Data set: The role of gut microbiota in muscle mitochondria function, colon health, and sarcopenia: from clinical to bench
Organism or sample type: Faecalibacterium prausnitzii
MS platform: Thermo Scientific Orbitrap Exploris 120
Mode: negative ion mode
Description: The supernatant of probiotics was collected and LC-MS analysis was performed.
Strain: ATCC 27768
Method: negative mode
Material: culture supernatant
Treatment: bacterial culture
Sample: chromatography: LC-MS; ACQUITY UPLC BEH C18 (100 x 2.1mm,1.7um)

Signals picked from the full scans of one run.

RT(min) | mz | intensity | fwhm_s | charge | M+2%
0.47 | 221.2 | 1.5e6 | 3 | - | -
0.47 | 202.1 | 1.2e6 | 3 | - | -
0.47 | 166.1 | 1.2e6 | 4 | - | -
0.47 | 268.1 | 1.1e6 | 5 | - | -
0.47 | 245.1 | 9.9e5 | 5 | - | -
0.47 | 421.1 | 5.0e5 | 5 | - | -
0.47 | 100.0 | 4.4e5 | 3 | - | -
0.47 | 417.3 | 4.0e5 | 3 | - | -
0.48 | 164.0 | 1.4e6 | 7 | - | -
0.48 | 355.1 | 1.3e6 | 2 | - | -
0.48 | 71.0 | 9.5e5 | 5 | - | -
0.48 | 211.1 | 6.8e5 | 7 | - | -
0.48 | 439.2 | 6.3e5 | 3 | - | -
0.48 | 405.1 | 6.2e5 | 3 | - | -
0.49 | 305.0 | 2.1e6 | 3 | - | -
0.49 | 123.0 | 1.0e6 | 3 | - | -
0.49 | 429.1 | 3.8e5 | 5 | - | -
0.51 | 182.8 | 2.8e6 | 3 | - | -
0.51 | 317.1 | 2.8e6 | 5 | - | -
0.51 | 158.2 | 2.5e6 | 3 | - | -
0.51 | 180.8 | 1.6e6 | 3 | - | -
0.51 | 175.0 | 1.3e6 | 7 | - | -
0.51 | 246.0 | 1.2e6 | 5 | - | -
0.51 | 184.8 | 1.1e6 | 3 | - | -
0.51 | 194.0 | 6.4e5 | 11 | - | -
0.52 | 304.1 | 1.3e6 | 3 | - | -
0.52 | 249.0 | 1.2e6 | 6 | - | -
0.53 | 208.1 | 1.5e6 | 4 | - | -
0.53 | 185.1 | 8.0e5 | 5 | - | -
0.53 | 210.1 | 3.0e5 | 11 | - | -
0.54 | 224.1 | 9.4e5 | 11 | - | -
0.54 | 255.2 | 7.4e5 | 3 | - | -
0.54 | 366.1 | 6.9e5 | 3 | - | -
0.54 | 84.0 | 3.3e5 | 4 | - | -
0.54 | 324.1 | 3.2e5 | 7 | - | -
0.55 | 73.0 | 2.7e6 | 4 | - | -
0.55 | 307.1 | 2.0e6 | 3 | - | -
0.55 | 313.2 | 1.9e6 | 4 | - | -
0.55 | 347.2 | 1.6e6 | 5 | - | -
0.55 | 133.1 | 1.5e6 | 3 | - | -
